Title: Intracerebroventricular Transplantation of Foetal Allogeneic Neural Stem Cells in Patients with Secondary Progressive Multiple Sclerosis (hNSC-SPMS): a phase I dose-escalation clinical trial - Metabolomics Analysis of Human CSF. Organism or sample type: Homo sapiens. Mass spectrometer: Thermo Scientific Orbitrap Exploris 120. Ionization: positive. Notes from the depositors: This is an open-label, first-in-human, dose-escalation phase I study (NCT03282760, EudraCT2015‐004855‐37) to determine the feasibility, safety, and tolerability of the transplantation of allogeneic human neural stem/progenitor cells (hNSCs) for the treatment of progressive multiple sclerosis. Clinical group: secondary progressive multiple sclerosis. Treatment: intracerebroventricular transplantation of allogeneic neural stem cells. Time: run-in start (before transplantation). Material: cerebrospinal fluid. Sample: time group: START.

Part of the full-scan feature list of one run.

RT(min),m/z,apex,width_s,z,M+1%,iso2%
2.80,179.093,6.0e4,3,-,-,-
2.80,120.987,6.0e4,1,-,-,-
2.80,147.064,5.9e4,1,-,-,-
2.80,162.907,5.7e4,1,-,-,-
2.80,300.055,5.4e4,2,-,-,-
2.80,268.962,5.3e4,1,-,-,-
2.80,599.375,5.2e4,1,-,-,-
2.80,782.568,5.1e4,4,1,46,-
2.80,132.987,5.1e4,2,-,-,-
2.80,341.018,4.9e4,1,-,-,-
2.80,132.003,4.8e4,2,-,-,-
2.80,446.888,4.7e4,1,-,-,-
2.80,115.073,4.4e4,2,-,-,-
2.80,374.303,4.4e4,3,1,37,-
2.80,491.162,4.2e4,1,-,-,-
2.80,176.106,4.0e4,3,-,-,-
2.81,575.413,5.3e5,3,-,-,-
2.81,472.902,2.7e5,14,-,-,-
2.81,80.948,2.2e5,1,-,-,-
2.81,553.100,2.1e5,3,1,40,18
2.81,163.098,1.1e5,2,-,-,-
2.81,82.945,9.6e4,1,-,-,-
2.81,256.962,7.9e4,2,-,-,-
2.81,141.959,7.1e4,2,-,-,-
2.81,107.967,6.6e4,2,-,-,-
2.81,326.877,6.1e4,2,-,-,-
2.81,378.900,5.9e4,2,-,-,-
2.81,136.048,5.1e4,4,-,-,-
2.81,148.935,4.6e4,1,-,-,-
2.81,173.078,4.2e4,10,-,-,-
2.81,175.034,4.2e4,1,-,-,-
2.81,493.202,4.0e4,2,-,-,-
2.81,373.081,5.9e4,2,-,-,-
2.82,763.084,2.4e5,1,1,70,47
2.82,717.079,1.1e5,1,-,-,-
2.82,113.071,4.7e5,1,-,-,-
2.82,124.087,4.0e5,1,-,-,-
2.82,83.060,3.2e5,2,-,-,-
2.82,505.087,1.7e5,1,1,37,29
2.82,711.129,9.7e4,2,1,51,49
2.82,695.097,7.9e4,2,-,-,-
2.82,570.458,6.2e4,1,-,-,-
2.82,125.071,6.0e4,1,-,-,-
2.83,702.214,4.0e5,2,1,57,44
2.83,438.379,3.2e5,2,1,26,-
2.83,482.405,3.2e5,3,1,22,-
2.83,526.432,2.4e5,1,1,29,-
2.83,540.124,2.0e5,1,1,38,23
2.83,918.154,1.4e5,2,1,79,-
2.83,636.131,1.1e5,3,-,-,-
2.83,225.043,9.5e4,1,-,-,-
2.83,377.326,6.5e4,2,-,-,-
2.83,709.148,6.4e4,2,1,70,43
2.83,785.147,4.1e5,2,-,-,-
2.83,234.132,1.2e5,2,-,-,-
2.83,713.107,1.1e5,1,1,54,37
2.83,906.826,1.0e5,3,-,-,-
2.83,788.145,9.4e4,2,1,43,-
2.83,451.340,9.0e4,1,-,-,-
2.84,140.068,3.1e5,2,-,-,-
2.84,353.266,2.1e5,1,1,15,-
2.84,239.237,1.6e5,2,1,18,-
2.84,841.061,1.1e5,1,1,65,49
2.84,427.246,7.1e4,2,-,-,-
2.84,358.244,6.1e4,1,2,71,-
2.84,804.845,5.4e4,2,-,-,-
2.84,174.029,5.1e4,2,-,-,-
2.84,312.326,4.7e4,2,-,-,-
2.84,828.810,4.3e4,6,-,-,-
2.84,683.543,4.2e4,1,-,-,-
2.84,425.288,4.2e5,1,1,23,-
2.84,437.193,5.0e4,2,-,-,-
2.84,188.000,4.3e4,2,-,-,-
2.84,786.147,3.2e5,2,1,70,-
2.84,635.130,2.2e5,3,-,-,-
2.84,817.194,1.5e5,2,-,-,-
2.84,781.189,1.2e5,2,-,-,-
2.84,768.118,1.1e5,2,1,77,64
2.84,780.191,5.1e4,2,-,-,-
2.85,852.230,6.8e5,2,-,-,-
2.85,853.231,6.0e5,2,-,-,-
2.85,854.228,5.2e5,2,1,42,-
2.85,721.185,4.3e5,2,1,59,41
2.85,716.230,3.1e5,2,1,62,38
2.85,394.353,2.5e5,3,-,-,-
2.85,727.123,1.3e5,2,1,57,58
2.85,818.194,1.3e5,2,1,75,-
2.85,651.125,1.2e5,1,1,49,-
2.85,350.327,9.0e4,1,-,-,-
2.85,311.256,8.2e4,1,-,-,-
2.85,103.956,7.2e4,3,-,-,-
2.85,329.160,7.1e4,1,-,-,-
2.85,881.262,7.1e4,1,-,-,-
2.85,816.216,6.7e4,1,-,-,-
2.85,338.342,5.9e5,2,1,32,-
2.85,445.341,9.6e4,3,-,-,-
2.86,149.045,7.1e5,1,-,-,-
2.86,568.191,3.4e5,1,-,-,-
2.87,375.095,5.8e5,2,-,-,-
2.87,315.093,5.2e5,2,-,-,-
2.87,543.102,4.5e5,2,-,-,-
2.87,308.026,3.8e5,2,-,-,-
2.87,299.079,3.4e5,2,-,-,-
2.87,281.047,2.0e5,1,-,-,-
2.87,249.058,1.8e5,2,-,-,-
2.87,224.063,7.4e5,2,-,-,-
2.87,617.091,5.0e5,2,-,-,-
2.87,298.082,4.7e5,2,-,-,-
2.87,546.105,4.5e5,1,-,-,-
2.87,169.052,2.3e5,2,-,-,-
2.87,147.064,1.9e5,3,-,-,-
2.88,281.052,6.2e5,2,-,-,-
2.88,322.078,5.5e5,2,-,-,-
2.88,168.055,3.2e5,1,-,-,-
2.88,150.044,2.5e5,2,-,-,-
2.88,619.086,2.0e5,2,-,-,-
2.88,282.051,1.7e5,2,-,-,-
2.88,300.061,1.6e5,3,-,-,-
2.88,545.109,5.1e5,2,-,-,-
2.88,73.047,3.5e5,2,-,-,-
2.88,389.112,2.5e5,2,-,-,-
2.88,147.066,1.5e5,2,-,-,-
2.89,877.189,5.0e5,2,-,-,-
2.89,540.124,4.0e5,1,-,-,-
2.89,429.089,2.4e5,2,-,-,-
2.89,709.168,1.9e5,2,-,-,-
2.89,113.071,1.3e5,1,-,-,-
2.89,709.149,6.6e5,2,1,54,34
2.89,722.186,3.1e5,1,1,62,-
2.89,854.228,2.2e5,1,-,-,-
2.89,905.080,2.1e5,1,-,-,-
2.89,871.181,1.8e5,1,-,-,-
2.89,717.231,1.6e5,1,-,-,-
2.89,480.157,1.5e5,2,-,-,-
2.90,721.185,3.8e5,2,-,-,-
2.90,451.340,3.1e5,1,1,24,-
2.90,873.179,2.1e5,1,-,-,-
2.90,878.283,2.0e5,1,-,-,-
2.90,702.214,1.7e5,1,-,-,-
2.90,704.193,1.0e5,1,-,-,-
2.90,140.068,2.4e5,3,-,-,-
2.90,727.123,1.8e5,2,1,72,58
2.90,228.956,9.0e4,3,-,-,-
2.90,363.930,8.5e4,2,-,-,-
2.90,810.598,7.4e4,1,-,-,-
2.90,817.193,7.3e4,1,-,-,-
2.90,840.183,6.8e4,1,-,-,-
2.90,819.191,5.2e4,1,-,-,-
2.90,364.930,4.1e4,1,-,-,-
2.91,770.851,2.4e5,13,-,-,-
2.91,352.898,1.8e5,4,-,-,-
2.91,906.826,1.6e5,2,-,-,-
2.91,431.917,1.3e5,3,-,-,-
2.91,80.948,6.5e4,2,-,-,-
2.91,872.833,6.2e4,2,-,-,-
2.91,422.882,6.0e4,2,-,-,-
2.92,421.254,3.2e5,2,1,28,-
2.92,420.885,1.9e5,5,-,-,-
2.92,624.848,1.0e5,3,-,-,-
2.92,770.437,9.0e4,2,1,52,-
2.92,284.910,5.1e4,2,-,-,-
2.92,804.845,5.0e4,2,-,-,-
2.92,736.858,4.8e4,2,-,-,-
2.92,489.241,4.7e4,1,-,-,-
2.92,683.544,3.8e5,1,1,41,8
2.92,358.244,2.0e5,2,2,43,-
2.92,234.132,1.3e5,2,2,36,-
2.92,354.895,5.0e4,3,-,-,-
2.92,254.645,5.0e4,2,-,-,-
2.93,239.237,2.5e5,1,1,21,-
2.93,378.757,4.5e4,1,-,-,-
2.93,668.178,4.4e4,6,-,-,-
2.93,593.158,1.8e5,5,-,-,-
2.93,913.102,5.1e4,1,-,-,-
2.93,880.827,4.1e4,7,-,-,-
2.93,845.113,7.1e5,3,1,67,64
2.93,140.068,2.7e5,2,-,-,-
2.93,727.123,2.6e5,1,1,46,36
2.93,447.100,1.3e5,2,-,-,-
2.93,357.067,8.2e4,5,-,-,-
2.93,919.152,7.9e4,7,-,-,-
2.93,722.186,7.7e4,2,-,-,-
2.93,651.125,7.7e4,2,-,-,-
2.93,437.194,5.3e4,4,-,-,-
2.93,490.870,4.8e4,4,-,-,-
2.94,785.147,6.7e5,1,1,74,54
2.94,669.156,2.5e5,2,1,61,50
2.94,355.282,2.3e5,2,1,25,-
2.94,635.130,2.1e5,2,1,44,35
2.94,732.225,1.5e5,1,-,-,-
2.94,917.153,1.4e5,6,-,-,-
2.94,780.191,9.5e4,1,-,-,-
2.94,322.078,9.0e4,5,-,-,-
2.94,595.155,6.6e4,4,-,-,-
2.94,373.081,6.4e4,1,-,-,-
2.94,839.177,5.4e4,4,-,-,-
2.94,158.165,4.2e4,3,-,-,-
2.94,717.230,4.2e4,3,-,-,-
2.94,731.131,1.5e5,1,1,58,-
2.94,404.236,1.0e5,3,-,-,-
2.94,725.123,8.2e4,1,1,69,-
2.94,466.128,7.5e4,1,-,-,-
2.94,734.223,7.4e4,1,-,-,-
2.94,730.210,4.9e4,1,-,-,-
2.94,382.045,4.3e4,5,-,-,-
2.94,122.097,4.3e4,2,-,-,-
2.95,877.268,2.6e5,4,-,-,-
2.95,582.208,2.2e5,5,1,46,29
2.95,488.109,1.4e5,8,-,-,-
2.95,248.059,1.3e5,5,-,-,-
2.95,130.159,1.2e5,22,-,-,-
2.95,721.185,9.9e4,2,-,-,-
2.95,79.029,8.7e4,5,-,-,-
2.95,603.103,6.5e4,2,-,-,-
2.95,799.183,6.0e4,3,-,-,-
2.95,114.066,5.2e4,2,-,-,-
2.95,920.152,5.1e4,4,1,44,-
2.95,598.149,5.0e4,2,-,-,-
2.95,788.617,4.5e4,13,2,62,-
2.95,541.893,4.3e4,6,-,-,-
2.95,300.061,4.2e4,5,-,-,-
2.95,112.112,3.9e4,13,-,-,-
2.95,877.189,7.5e5,4,1,72,63
2.95,861.203,5.5e5,4,1,37,11
2.95,878.285,4.9e5,4,1,82,64
2.95,873.179,2.5e5,6,-,-,-
2.95,923.194,1.5e5,4,-,-,-
2.95,901.263,4.2e4,3,-,-,-
2.96,871.181,4.0e5,6,-,-,-
2.96,924.195,1.5e5,3,1,82,-
2.96,918.154,1.1e5,6,-,-,-
2.96,594.158,9.4e4,5,-,-,-
2.96,308.026,9.0e4,5,-,-,-
2.96,147.984,8.1e4,19,-,-,-
2.96,840.182,7.7e4,5,1,66,61
2.96,261.131,7.5e4,22,-,-,-
2.96,184.986,5.7e4,7,-,-,-
2.96,248.170,5.3e4,6,-,-,-
2.96,80.050,6.6e5,19,-,-,-
2.96,876.267,3.2e5,4,-,-,-
2.96,98.512,2.0e5,19,-,-,-
2.96,875.178,8.4e4,6,-,-,-
2.96,141.102,7.4e4,7,-,-,-
2.96,110.522,5.3e4,6,-,-,-
2.96,474.940,4.8e4,6,-,-,-
2.96,489.107,4.3e4,9,-,-,-
2.97,118.086,2.0e5,15,-,-,-
2.97,158.096,9.8e4,7,-,-,-
2.97,841.158,8.1e4,1,-,-,-
2.97,89.507,1.2e5,3,-,-,-
2.97,840.158,7.5e4,2,-,-,-
2.97,926.194,5.7e4,4,-,-,-
2.97,229.141,5.3e4,22,-,-,-
2.97,633.455,4.5e4,3,-,-,-
2.97,619.099,7.2e5,1,1,42,27
2.97,614.143,2.8e5,1,1,44,30
2.97,145.986,1.7e5,7,-,-,-
2.97,589.429,1.6e5,3,1,23,-
2.97,174.128,1.4e5,22,-,-,-
2.97,597.117,7.6e4,1,1,51,-
2.97,112.018,6.8e4,8,-,-,-
2.98,687.167,1.1e5,2,-,-,-
2.98,170.096,9.7e4,19,-,-,-
2.98,688.167,9.2e4,2,-,-,-
2.98,878.261,9.0e4,3,1,64,-
2.98,689.164,7.5e4,1,-,-,-
2.98,383.204,5.3e4,17,-,-,-
2.98,431.068,5.3e4,2,-,-,-
2.98,81.053,4.0e4,5,-,-,-
2.98,411.094,2.1e5,17,1,32,-
2.98,109.023,4.4e4,7,-,-,-
2.99,745.154,5.1e4,2,-,-,-
2.99,429.089,5.1e5,1,1,28,20
2.99,799.162,4.0e5,3,1,74,56
2.99,447.100,3.6e5,1,1,30,18
2.99,872.181,3.3e5,6,-,-,-
2.99,702.214,3.2e5,7,-,-,-
2.99,247.167,3.2e5,7,-,-,-
2.99,794.207,3.1e5,2,1,61,46
2.99,480.157,2.9e5,7,1,24,20
2.99,608.877,2.9e5,7,-,-,-
2.99,540.448,2.3e5,1,1,26,-
2.99,545.403,2.2e5,4,1,36,-
2.99,912.198,1.6e5,6,1,68,63
2.99,874.179,1.4e5,6,-,-,-
2.99,781.188,1.2e5,6,1,78,-
2.99,776.232,9.8e4,3,1,64,-
2.99,864.267,8.9e4,1,1,84,-
2.99,584.474,8.5e4,2,-,-,-
2.99,357.049,8.1e4,1,-,-,-
2.99,171.149,7.1e4,11,-,-,-
2.99,88.112,6.8e4,22,-,-,-
2.99,630.193,5.6e4,4,1,42,-
2.99,359.028,5.1e4,5,-,-,-
2.99,581.114,4.8e4,3,-,-,-
2.99,105.954,4.8e4,4,-,-,-
2.99,558.857,4.2e4,2,-,-,-
2.99,598.848,4.1e4,5,-,-,-
2.99,610.185,4.0e4,2,-,-,-
3.00,487.109,4.8e5,20,-,-,-
3.00,731.131,1.7e5,2,1,48,41
3.00,121.966,1.5e5,6,-,-,-
3.00,725.123,1.1e5,2,1,58,44
3.00,732.225,1.0e5,2,-,-,-
3.00,103.956,1.0e5,7,-,-,-
3.00,733.225,1.0e5,1,1,43,-
3.00,627.119,8.9e4,3,1,58,25
3.00,744.852,8.7e4,7,-,-,-
3.00,217.105,8.3e4,22,-,-,-
3.00,799.118,6.2e4,1,1,56,-
3.00,67.042,4.5e4,8,-,-,-
3.00,141.959,4.1e4,7,-,-,-
3.00,536.166,4.0e4,5,-,-,-
3.00,124.087,6.9e5,1,-,-,-
3.00,113.071,5.5e5,1,-,-,-
3.00,83.060,4.9e5,1,-,-,-
3.00,87.092,2.8e5,1,-,-,-
3.00,111.020,1.6e5,22,-,-,-
3.00,101.071,1.5e5,2,-,-,-
3.00,69.045,1.2e5,6,-,-,-
3.00,100.076,5.9e4,19,-,-,-
3.00,127.087,4.1e4,6,-,-,-
3.01,486.113,7.4e5,18,-,-,-
3.01,501.376,4.8e5,4,1,27,8
3.01,256.263,1.7e5,1,-,-,-
3.01,496.421,1.4e5,2,1,37,-
3.01,783.187,6.3e4,5,-,-,-
3.01,567.892,4.6e4,5,-,-,-
3.01,636.148,4.1e4,4,-,-,-
3.01,676.865,7.2e4,7,-,-,-
3.02,540.890,3.2e5,6,-,-,-
3.02,619.099,3.1e5,2,1,49,31
3.02,472.902,2.2e5,5,-,-,-
3.02,452.395,1.0e5,2,1,28,-
3.02,245.226,4.3e4,1,-,-,-
3.02,294.939,6.3e5,5,1,6,-
3.02,575.106,8.2e4,5,1,49,36
3.02,228.956,6.7e4,5,-,-,-
3.03,124.087,2.9e5,2,-,-,-
3.03,797.183,2.4e5,2,1,71,54
3.03,83.060,1.9e5,2,-,-,-
3.03,408.368,1.7e5,2,1,26,-
3.03,87.092,1.6e5,1,-,-,-
3.03,338.342,1.2e5,3,-,-,-
3.03,110.522,5.5e4,1,-,-,-
3.03,242.925,4.1e4,5,-,-,-
3.03,792.228,6.9e4,2,1,58,49
3.03,776.158,5.7e4,2,-,-,-
3.04,282.279,2.0e5,2,1,15,-
3.04,455.335,1.4e5,2,1,25,-
3.04,695.097,8.7e4,4,1,55,45
3.04,369.298,6.3e5,2,1,19,-
3.04,364.342,9.0e4,1,-,-,-
3.04,843.156,4.4e4,4,-,-,-
3.05,114.074,6.6e5,1,1,6,4
3.05,523.098,5.9e5,1,1,41,24
3.05,725.099,4.9e5,2,1,51,31
3.05,579.106,1.6e5,2,1,43,29
3.05,861.074,1.2e5,2,1,59,43
3.05,546.114,1.0e5,1,1,39,-
3.05,563.075,9.8e4,1,1,33,28
3.05,325.271,6.3e4,3,-,-,-
3.05,507.066,5.6e4,1,1,35,-
3.05,693.089,5.2e4,1,1,41,-
3.06,845.113,2.1e5,4,1,70,63
3.06,639.102,2.0e5,1,1,41,30
3.06,613.148,1.4e5,1,-,-,-
3.06,618.154,1.0e5,2,1,62,40
3.06,475.003,9.3e4,1,1,40,-
3.06,793.087,6.8e4,2,1,53,47
3.06,567.061,6.3e4,2,-,-,-
3.06,375.063,6.3e4,2,2,56,-
3.06,568.062,4.0e4,1,1,48,-
3.06,711.128,3.3e5,1,1,55,40
3.06,573.147,9.8e4,2,1,39,27
3.06,706.173,8.6e4,3,-,-,-
3.06,769.115,8.5e4,2,1,62,50
3.06,929.062,5.4e4,2,-,-,-
3.06,764.160,1.1e5,2,1,57,56
3.06,568.192,4.3e4,2,-,-,-
3.07,644.190,6.8e5,1,1,53,33
3.07,840.158,1.3e5,4,1,71,61
3.07,83.060,1.2e5,1,-,-,-
3.07,672.222,5.5e4,1,1,47,-
3.07,329.160,5.5e4,20,-,-,-
3.07,671.221,5.0e4,2,-,-,-
3.07,671.128,4.3e4,2,1,45,-
3.07,685.187,1.0e5,4,-,-,-
3.07,686.187,8.2e4,4,1,62,25
3.07,665.120,4.7e4,1,-,-,-
3.07,790.249,4.5e4,6,-,-,-
3.08,216.923,3.0e5,12,-,-,-
3.08,608.877,2.7e5,12,-,-,-
3.08,775.157,1.6e5,2,1,64,49
3.08,352.898,1.4e5,12,-,-,-
3.08,213.142,7.3e4,14,-,-,-
3.08,763.181,6.8e4,3,-,-,-
3.08,905.080,5.5e4,2,1,90,72
3.08,873.179,4.9e4,3,1,55,-
3.08,835.124,1.6e5,2,1,68,51
